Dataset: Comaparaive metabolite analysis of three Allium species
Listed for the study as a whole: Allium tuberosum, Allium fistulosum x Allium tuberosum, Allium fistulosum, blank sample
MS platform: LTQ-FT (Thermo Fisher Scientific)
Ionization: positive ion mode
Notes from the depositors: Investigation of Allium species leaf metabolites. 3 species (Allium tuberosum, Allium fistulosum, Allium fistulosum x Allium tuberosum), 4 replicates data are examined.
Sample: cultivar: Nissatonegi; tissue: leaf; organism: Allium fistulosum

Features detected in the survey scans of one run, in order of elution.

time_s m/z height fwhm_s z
3381 830.895 1.9e4 37 -
3384 570.818 1.1e4 20 -
3387 810.322 1.4e4 21 -
3388 236.184 3.9e4 14 -
3388 307.997 3.7e4 16 -
3395 380.033 3.2e4 27 -
3396 376.039 8.2e4 4 -
3396 1495.654 1.2e4 23 -
3399 541.282 1.9e4 25 -
3401 810.820 1.0e4 20 -
3402 311.001 6.4e4 10 -
3402 265.954 6.2e4 10 -
3402 236.184 4.0e4 11 -
3402 1361.211 9.5e3 16 -
3405 610.294 5.8e4 20 -
3405 553.931 1.9e4 24 -
3405 821.398 1.5e4 16 -
3408 829.904 4.8e4 10 -
